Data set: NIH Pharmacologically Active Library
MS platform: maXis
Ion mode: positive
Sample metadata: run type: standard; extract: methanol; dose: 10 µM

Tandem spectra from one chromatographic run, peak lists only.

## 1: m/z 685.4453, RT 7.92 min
strong (>30%): 297.2695 321.1762 349.8200 365.1234 383.1544 387.2364 441.2939 547.3351 583.3411 683.4462

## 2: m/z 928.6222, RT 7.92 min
strong (>30%): 344.1861 390.1973 477.3163 928.6118
medium (5-30%): 308.1541 365.1930 372.1775 474.3474 756.4764 868.5677

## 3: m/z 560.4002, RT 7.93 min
strong (>30%): 236.1290 500.3715 560.3926
medium (5-30%): 145.1063 190.1216 216.0997 336.1408 388.2467 448.2688 449.2811

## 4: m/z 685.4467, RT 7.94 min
strong (>30%): 66.8944 153.0456 158.1548 219.2055 335.3873 526.6875 604.8527 651.4703 683.1243 683.4119

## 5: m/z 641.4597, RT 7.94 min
strong (>30%): 225.0741 477.3185 641.4548
medium (5-30%): 153.0560 197.0794 200.1067 205.1734 232.1339 478.3212 639.4032

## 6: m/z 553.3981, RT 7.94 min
strong (>30%): 391.2816 551.3191
medium (5-30%): 125.0221 190.1249 236.1268 279.1547 313.1799 392.2896 443.2881 550.6245

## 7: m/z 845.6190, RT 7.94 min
strong (>30%): 279.0893 755.5119 785.5936 845.6066
medium (5-30%): 235.0926 355.0625 673.4612 756.5072 842.5770 843.5941

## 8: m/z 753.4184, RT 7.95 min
strong (>30%): 709.3794 710.3823 711.3792 712.3830
medium (5-30%): 387.2058 474.3633 693.3558 694.3566 695.3470 696.3517

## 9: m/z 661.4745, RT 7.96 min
strong (>30%): 179.0709 207.0640 225.0763 437.2145 549.3378 550.3417
medium (5-30%): 151.0754 269.1506 601.4431 659.4631

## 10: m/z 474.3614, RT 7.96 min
strong (>30%): 171.0614 249.0678 250.1030 253.0619 305.1330 362.2303 363.2372 472.3442
medium (5-30%): 251.0457 361.1925

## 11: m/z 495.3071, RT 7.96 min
strong (>30%): 153.0011 162.0378 214.9795 251.0676 307.0565 312.7113 381.2569 383.2710 493.3857
medium (5-30%): 136.1116

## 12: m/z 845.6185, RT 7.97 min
strong (>30%): 279.0891 300.1606 413.2613 449.2204 474.3483 475.3541 755.5101 828.9653 842.5851 843.6032

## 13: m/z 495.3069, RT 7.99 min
strong (>30%): 129.9915 152.1923 180.2204 223.1301 269.1292 381.2644 402.7853 413.2580 422.3544 493.3860

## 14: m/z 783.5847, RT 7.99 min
strong (>30%): 393.2979 413.2650
medium (5-30%): 301.1381 394.2993 414.2690
weak (<5%): 189.0170 391.2812 395.3030

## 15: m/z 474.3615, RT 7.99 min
strong (>30%): 249.0681 305.1312 361.1913 362.2053
medium (5-30%): 250.0705 255.1936 306.1337 360.2159 471.3518 472.3227

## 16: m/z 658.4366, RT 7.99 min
strong (>30%): 179.0698 197.0811 225.0757 228.1396 246.1485 292.1535 486.2845 549.3396 598.4052 601.4431

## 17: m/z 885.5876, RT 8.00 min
strong (>30%): 381.2618 493.3822 495.2998 496.2984
medium (5-30%): 382.2654 413.2664 414.2659 494.3929 497.2970 801.5526

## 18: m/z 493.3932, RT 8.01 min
strong (>30%): 269.1384 381.2597 382.2661 493.3869
medium (5-30%): 124.0919 135.0062 175.1004 244.8403 270.1442 372.2925

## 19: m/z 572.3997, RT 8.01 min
strong (>30%): 572.3934
medium (5-30%): 175.1103 202.1223 220.1331 248.1295 266.1360 400.2465 460.2658 461.2693 512.3699

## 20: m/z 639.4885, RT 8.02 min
strong (>30%): 151.0751 179.0690 225.0777 477.3196
medium (5-30%): 173.0993 180.0703 195.1429 197.0821 305.1689 478.3144

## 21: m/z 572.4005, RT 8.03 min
strong (>30%): 202.1217 248.1267 266.1387 400.2458 460.2652 512.3688
medium (5-30%): 175.1121 220.1314 288.1208 513.3712

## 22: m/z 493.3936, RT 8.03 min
strong (>30%): 269.1344 381.2586 382.2603
medium (5-30%): 94.0624 148.1192 167.0663 202.1186 270.1419 340.3289 383.2921

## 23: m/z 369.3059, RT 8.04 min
strong (>30%): 99.0443 127.0390
medium (5-30%): 59.8895 60.0313 89.0148 100.0484 128.0392 163.1466 197.1329 220.1696

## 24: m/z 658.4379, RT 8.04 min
strong (>30%): 151.0734 179.0689 207.0631 225.0761 437.2123 549.3356 601.4435
medium (5-30%): 377.1925 489.3148 598.4053

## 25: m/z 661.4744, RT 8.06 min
strong (>30%): 661.4645
medium (5-30%): 161.0598 179.0692 207.0647 225.0748 377.1911 489.3161 549.3375 550.3414 601.4422

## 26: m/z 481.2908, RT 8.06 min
strong (>30%): 148.1150 149.1089 166.1196 168.1128 176.1090 194.1190 204.1031 222.1130 274.8279 479.3518

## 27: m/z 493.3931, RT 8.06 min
strong (>30%): 269.1384 381.2597 382.2601 493.3858
medium (5-30%): 206.1196 270.1352 308.6908 379.2072 383.2718 451.2811

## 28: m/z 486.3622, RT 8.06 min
strong (>30%): 262.1037 374.2278 375.2304
medium (5-30%): 191.1213 263.1048 264.1186 306.2130 358.6789 376.2362 484.2996

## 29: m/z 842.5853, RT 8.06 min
strong (>30%): 346.1618 842.5751
medium (5-30%): 272.1648 279.0894 282.1521 300.1631 318.1640 328.1460 347.1703 782.5526

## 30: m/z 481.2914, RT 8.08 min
strong (>30%): 481.2856
medium (5-30%): 86.1115 134.1006 148.1120 166.1240 167.1078 176.1077 194.1192 204.0989 222.1107

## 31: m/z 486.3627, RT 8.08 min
strong (>30%): 262.1042 374.2307 375.2324
medium (5-30%): 49.0145 117.0233 377.1876 483.2915
weak (<5%): 147.1087 179.8386 484.3068

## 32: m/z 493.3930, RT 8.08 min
strong (>30%): 381.2584
medium (5-30%): 172.8639 269.1354 270.1425 279.8364 307.2451 363.7860 382.2646 490.5410 491.3144

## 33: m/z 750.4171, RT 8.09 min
strong (>30%): 205.0859 251.0924 693.3524 709.3828 710.3837 711.3799 747.4984
medium (5-30%): 252.0945 712.3855 748.5090

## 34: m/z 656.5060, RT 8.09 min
strong (>30%): 161.0621 179.0706 189.0535 207.0654 225.0755 489.3190 549.3442 601.4471
medium (5-30%): 226.0841 243.0842

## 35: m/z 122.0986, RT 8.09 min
strong (>30%): 106.0655 107.0728
medium (5-30%): 58.9569 70.0846 92.0467 93.0577 104.0632 105.9313 108.0848 120.0810

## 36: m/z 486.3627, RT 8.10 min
strong (>30%): 262.1085 374.2302 375.2347
medium (5-30%): 102.0488 147.1268 197.1109 198.1238 265.0602 288.0326 453.4744

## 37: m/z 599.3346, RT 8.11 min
strong (>30%): 105.0686 133.0891 151.1041 153.0491 179.1159 324.7925 475.3821 483.1421 509.1228 597.5001

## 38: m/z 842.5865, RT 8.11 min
strong (>30%): 346.1649 842.5757
medium (5-30%): 254.1557 279.0822 282.1505 300.1599 318.1703 610.4045 782.5536 783.5582

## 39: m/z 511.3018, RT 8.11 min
strong (>30%): 511.2951
medium (5-30%): 107.9690 193.1575 258.1560 301.7335 343.8118 361.7957 422.8004 509.2979 509.4274

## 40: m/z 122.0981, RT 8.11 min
strong (>30%): 106.0668
medium (5-30%): 72.9968 107.0734 108.0781 122.0970
weak (<5%): 106.8736

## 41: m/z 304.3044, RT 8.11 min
strong (>30%): 91.0558 161.1195 174.0408 212.2355 258.1656
medium (5-30%): 92.0609 107.0898 197.8913 224.9596 275.1615

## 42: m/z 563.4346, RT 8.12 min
strong (>30%): 158.9572 184.8833 237.1151 238.1169 250.1099 281.1897 345.2415 451.2979 518.8329 561.3848

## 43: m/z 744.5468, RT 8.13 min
strong (>30%): 205.0849 233.0823 251.0905 744.5369
medium (5-30%): 189.0925 269.1026 460.2674 461.2742 463.2327 572.3912

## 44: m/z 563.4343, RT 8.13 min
strong (>30%): 451.3009 561.3805 563.4305
medium (5-30%): 164.9236 230.1261 249.1916 402.2263 422.3503 485.8538 561.4362

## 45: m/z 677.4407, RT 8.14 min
strong (>30%): 191.0724 233.0801 251.0950 261.0769 261.1063 278.1408 279.0872 439.1993 495.2697 617.4054

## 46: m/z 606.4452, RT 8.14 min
strong (>30%): 189.1283 190.1201 208.1593 235.1401 258.1495 276.1612 322.1656 603.4080 606.4439 606.4503

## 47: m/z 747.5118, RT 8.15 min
strong (>30%): 205.0866 233.0815 251.0904 709.3822 744.5381 747.5007
medium (5-30%): 269.1028 710.3816 711.3797 745.5413

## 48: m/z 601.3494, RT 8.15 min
strong (>30%): 601.3425
medium (5-30%): 598.4016
weak (<5%): 172.1086 233.2254 286.1043 295.3181 492.4572 577.0874 599.3246 599.4447

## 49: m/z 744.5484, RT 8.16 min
strong (>30%): 205.0865 233.0802 251.0918
medium (5-30%): 161.0963 177.0901 206.0866 252.0964 460.2635 632.4164 687.4824

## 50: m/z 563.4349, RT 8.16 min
strong (>30%): 185.1460 189.1648 282.2757 429.2710 451.2059 451.3082 452.3008 521.4389 526.3177 561.3807

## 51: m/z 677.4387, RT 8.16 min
strong (>30%): 97.0981 187.0752 279.0870 321.3184 338.3345 561.3497 617.3958 618.4048 619.4247 675.4683

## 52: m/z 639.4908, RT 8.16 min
strong (>30%): 133.0652 161.0587 189.0550 207.0653 225.0749 601.3389
medium (5-30%): 179.0720 208.0676 226.0791 602.3361

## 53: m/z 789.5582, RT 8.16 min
strong (>30%): 279.0896 787.0400 789.5481
medium (5-30%): 189.0846 207.0996 251.0822 505.2749 677.4329 730.5376 787.5367

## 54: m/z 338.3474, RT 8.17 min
strong (>30%): 95.0874 97.0646 100.0757 107.0862 111.0808 121.1022 125.0967 135.1182 149.1313 296.3309

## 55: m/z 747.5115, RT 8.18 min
strong (>30%): 205.0858 233.0799 251.0912 709.3766
medium (5-30%): 252.0930 269.1007 685.4924 687.4806 744.5370 745.5400

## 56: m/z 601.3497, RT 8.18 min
strong (>30%): 115.8637 128.1376 149.0999 210.0620 255.2258 263.2401 295.3103 384.1723 599.3397 599.5320

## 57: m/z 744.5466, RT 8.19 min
strong (>30%): 251.0914 744.5411
medium (5-30%): 161.0938 205.0873 233.0798 269.1026 575.3585 684.5224 687.4778 688.4930

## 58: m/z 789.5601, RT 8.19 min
strong (>30%): 789.5483
medium (5-30%): 217.0769 261.0768 279.0847 505.2810 565.2853 617.3970 729.5300 786.5341 787.5964

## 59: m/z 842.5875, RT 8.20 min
strong (>30%): 300.1605 346.1663 842.5759
medium (5-30%): 254.1543 282.1491 318.1707 347.1690 610.4100 670.4298 782.5475

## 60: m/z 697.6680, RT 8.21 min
strong (>30%): 360.3257 361.3281
medium (5-30%): 237.0741 285.0177 326.0435 344.0530 358.2426 362.3334 531.3525 645.3614

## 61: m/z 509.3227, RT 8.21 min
strong (>30%): 318.7913 506.3340 507.3322 509.3187
medium (5-30%): 191.1850 200.8620 298.8161 312.8492 360.3212 492.4573

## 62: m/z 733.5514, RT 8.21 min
strong (>30%): 220.1969 250.8883 256.1301 321.1588 326.8982 345.1692 552.3527 598.5844 707.1299 731.1578

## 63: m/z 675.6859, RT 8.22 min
strong (>30%): 321.3157 338.3405 339.3446
medium (5-30%): 109.1044 114.0916 121.1013 135.1174 170.1538 177.0894 303.3055

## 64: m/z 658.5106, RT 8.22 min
strong (>30%): 225.0759 546.3756 658.5016
medium (5-30%): 161.0596 179.0705 189.0551 207.0661 489.3203 547.3826 601.4449

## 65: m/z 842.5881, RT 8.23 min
strong (>30%): 254.1517 300.1588 318.1706 328.1552 346.1633 498.2839 610.4049 670.4261 782.5613 783.5653

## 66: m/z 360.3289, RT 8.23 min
strong (>30%): 158.9819 186.8860 214.1169 248.1968 287.1788 301.1566 302.1418 318.2512 343.1665 347.1303

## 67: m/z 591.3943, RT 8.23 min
strong (>30%): 591.3859
medium (5-30%): 150.0662 193.0517 211.0580 267.1259 479.2580 480.2700 481.2780 535.3293 589.4148

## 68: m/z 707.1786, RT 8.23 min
strong (>30%): 149.0585 189.0334 268.9866 280.1529 337.2561 437.2956 438.2889 497.2430 594.4039 705.4936

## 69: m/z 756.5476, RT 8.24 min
strong (>30%): 320.1479 756.5376
medium (5-30%): 246.1490 256.1304 274.1425 321.1538 472.2663 584.3960 585.3920 696.5156

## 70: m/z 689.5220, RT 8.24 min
strong (>30%): 175.1533 188.1042 274.1227 386.2111 467.2548 577.2833 632.4492 685.4273 686.4335 687.1207

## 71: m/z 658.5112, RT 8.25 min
strong (>30%): 179.0702 207.0655 225.0756 546.3738 658.5015
medium (5-30%): 161.0590 377.1894 434.2503 549.3391 601.4418

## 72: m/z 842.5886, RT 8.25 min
strong (>30%): 254.1537 272.1659 279.0890 282.1510 300.1598 346.1663 558.3075 670.4253 782.5574 783.5686

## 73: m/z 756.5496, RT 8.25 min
strong (>30%): 246.1472 256.1284 320.1483 472.2645 584.3889 585.3887 696.5172
medium (5-30%): 302.1393 321.1523 473.2670

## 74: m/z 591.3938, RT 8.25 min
strong (>30%): 139.0756 167.0730 193.0490 195.0665 211.0626 213.0753 479.2581 480.2632 533.3804 589.4236

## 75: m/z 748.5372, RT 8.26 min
strong (>30%): 182.0773 200.0891 228.0884 251.0901 320.1433 576.3878 688.5079 709.3807 710.3886 711.3735

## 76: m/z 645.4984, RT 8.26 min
strong (>30%): 177.0893 193.1199 645.4889
medium (5-30%): 134.0990 178.0925 265.1750 269.0908 337.2386 338.2372 603.4188

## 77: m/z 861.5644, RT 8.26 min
strong (>30%): 149.0574 163.1117 219.1764 415.1771 471.2358 472.2332 527.3008 528.2999 581.2250 861.5543

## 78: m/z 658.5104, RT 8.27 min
strong (>30%): 207.0648 225.0753
medium (5-30%): 133.0637 161.0587 179.0689 226.0761 489.3133 546.3760 549.3401 601.4396

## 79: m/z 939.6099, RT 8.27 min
strong (>30%): 939.5971
medium (5-30%): 219.1738 259.1642 632.4038 661.3946 937.5877
weak (<5%): 139.0179 639.4021 654.3990 881.1522

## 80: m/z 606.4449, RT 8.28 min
strong (>30%): 276.1596 304.1534 322.1648
medium (5-30%): 189.1195 216.0642 217.1227 235.1298 277.1557 323.1705 603.4748

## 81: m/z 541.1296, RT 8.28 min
strong (>30%): 109.1011 175.1321 191.1792 224.0527 227.1677 265.0152 311.2490 535.9264 538.3892 539.3506

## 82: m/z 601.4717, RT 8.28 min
strong (>30%): 173.0952 179.0653 328.1642 329.1612 513.1318
medium (5-30%): 136.1186 142.1616 268.1285 433.0602 438.8323

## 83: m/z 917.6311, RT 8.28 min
strong (>30%): 117.0893 149.0608 315.1587 415.1637 415.1922 471.2408 474.2586 528.3052 619.2915 917.6271

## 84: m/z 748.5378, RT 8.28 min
strong (>30%): 251.0900 256.1319 320.1481 688.5144 689.5168 693.3746 709.3808 710.3884 711.3856
medium (5-30%): 218.1013

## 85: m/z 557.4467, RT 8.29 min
strong (>30%): 557.4391
medium (5-30%): 218.2163 239.1221 287.1549 423.2506 517.3468 545.7250 554.3838 555.3338 555.4606

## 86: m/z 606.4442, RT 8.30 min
strong (>30%): 148.0752 276.1565 304.1518 322.1610 323.1687 434.2935
medium (5-30%): 157.1038 171.1181 305.1541 518.3880

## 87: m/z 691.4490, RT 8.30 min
strong (>30%): 187.0707 205.0841 233.0827 251.0899 252.0946 325.1643 579.3152 631.4176 688.4818 689.4863

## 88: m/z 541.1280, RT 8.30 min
strong (>30%): 541.1228
medium (5-30%): 140.1464 150.0473 300.0544 301.0517 302.0685 346.9722 367.3511 454.2200 539.3746

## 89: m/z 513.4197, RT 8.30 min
strong (>30%): 88.9303 123.0829 135.1218 138.9544 149.1311 166.0884 206.1138 215.0815 287.1749 508.0986

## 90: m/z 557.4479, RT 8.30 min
strong (>30%): 109.0989 161.0536 337.1611 384.3703 449.2893 481.4019 552.1735 554.3411 555.4539 555.8651

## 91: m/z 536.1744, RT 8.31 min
strong (>30%): 147.0666 149.0517 207.0338 265.0206 281.0503 299.0604 300.0556 301.0696 341.0229 344.9689

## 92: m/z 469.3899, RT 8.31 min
strong (>30%): 469.3846
medium (5-30%): 129.9864 132.9168 161.1218 161.1395 167.0851 319.1530 351.2542 368.3457 393.2158

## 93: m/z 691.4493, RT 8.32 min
strong (>30%): 205.0855 251.0907 269.1010 691.4393
medium (5-30%): 187.0768 223.0925 233.0800 579.3121 631.4131 689.4913

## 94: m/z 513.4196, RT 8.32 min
strong (>30%): 100.9378 158.9639 203.0592 203.9137 216.9682 288.1875 319.7932 336.1853 511.2888 511.4005

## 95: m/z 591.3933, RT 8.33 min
strong (>30%): 137.0605 211.0651 335.2147 367.1354 479.2506 480.2568 480.2814 588.4391 589.4246 591.3862

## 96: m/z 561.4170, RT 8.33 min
strong (>30%): 337.1621 449.2794
medium (5-30%): 205.1035 225.0339 228.9256 272.1485 373.1722 450.2950 523.5894 559.4348

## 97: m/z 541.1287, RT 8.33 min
strong (>30%): 117.0941 122.0978 162.9967 207.2325 282.0409 289.2223 473.3179 525.4036 532.2965 538.4005

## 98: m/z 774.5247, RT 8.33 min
strong (>30%): 219.1788 242.1565 260.1591 277.1052 352.1798 430.2131 714.4929 715.5010 771.9985 772.5027

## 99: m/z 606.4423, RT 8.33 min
strong (>30%): 58.9506 119.0991 137.0022 187.0842 323.1605 411.2207 433.2419 439.2087 495.2563 604.4072

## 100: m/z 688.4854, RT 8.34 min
strong (>30%): 205.0856 233.0801 251.0914 269.1019 688.4760
medium (5-30%): 131.0873 177.0887 187.0747 631.4149 686.4550

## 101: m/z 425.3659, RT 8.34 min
strong (>30%): 133.1004 142.9191 147.1037 149.1286 158.9991 172.1108 338.1720 366.2456 423.1949 423.3287

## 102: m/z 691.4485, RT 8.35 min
strong (>30%): 187.0750 205.0867 223.0969 233.0810 251.0899 269.1016 631.4167 632.4177
medium (5-30%): 177.0916 688.4697

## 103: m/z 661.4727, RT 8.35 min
strong (>30%): 225.0746 661.4666
medium (5-30%): 179.0695 207.0644 226.0689 549.3322 550.3477 601.4390 658.4995 659.5067

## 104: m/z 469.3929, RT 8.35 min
strong (>30%): 172.9054 217.1911 218.0955 262.0524 270.1788 271.2431 400.3877 405.3573 466.5356 467.3614

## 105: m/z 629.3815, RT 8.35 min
strong (>30%): 115.0806 125.1316 173.0180 184.8798 184.9750 225.0366 230.9841 497.3263 531.4245 559.3428

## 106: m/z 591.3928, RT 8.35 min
strong (>30%): 149.0597 166.0525 211.0622 367.1318 419.2262 420.2408 479.2555 531.3607 588.4053 589.4262

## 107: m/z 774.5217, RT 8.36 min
strong (>30%): 242.1527 259.0966 260.1677 277.1074 430.2366 542.3563 654.4598 714.4789 715.4892 772.4890

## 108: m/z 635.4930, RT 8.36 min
strong (>30%): 635.4841
medium (5-30%): 120.0546 353.2321 357.1612 495.9114 594.4312 632.4133 633.3969 633.4316 633.4681

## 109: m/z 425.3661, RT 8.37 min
strong (>30%): 407.2960 423.3236
medium (5-30%): 245.1802 287.3474 351.3108 391.2687 392.2693 393.2747 408.2995 409.3058

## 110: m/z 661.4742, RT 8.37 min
strong (>30%): 161.0589 179.0713 207.0670 225.0764 377.1939 489.3143 549.3428 550.3380 601.4440 659.5054

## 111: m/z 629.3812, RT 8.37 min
strong (>30%): 97.0686 135.0064 223.0619 272.8982 275.8620 404.2488 439.2455 545.3632 607.6066 620.3746

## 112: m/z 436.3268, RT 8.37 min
strong (>30%): 436.3203
medium (5-30%): 380.2556 381.2590 406.2760 420.2921 421.2929
weak (<5%): 100.0720 351.2217 364.2238 365.2220

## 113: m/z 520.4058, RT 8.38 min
strong (>30%): 149.0945 163.1108 190.1188 191.1056 250.1422 251.1461 296.1489 408.2795 518.3853
medium (5-30%): 121.1017

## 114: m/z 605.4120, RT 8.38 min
strong (>30%): 151.0784 179.0716 225.0768 322.1589 327.0749 377.1938 493.2776 494.2868 495.2695 545.3777

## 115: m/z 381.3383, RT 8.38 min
strong (>30%): 90.9824 93.0654 171.1240 173.0995 205.1980 210.1224 302.6678 338.1082 346.1705 381.3330

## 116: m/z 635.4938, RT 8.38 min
strong (>30%): 155.0737 225.0699 226.9549 337.2049 352.3523 353.2283 354.2222 632.3826 632.4230 633.4659

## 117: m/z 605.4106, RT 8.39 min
strong (>30%): 151.0765 161.0601 179.0703 207.0651 225.0753 381.1515 433.2584 493.2755 494.2811 545.3777

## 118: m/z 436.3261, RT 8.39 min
strong (>30%): 436.3213
medium (5-30%): 351.2149 364.2195 380.2604 406.2768 420.2849 421.2925
weak (<5%): 324.1891 365.2382 381.2591
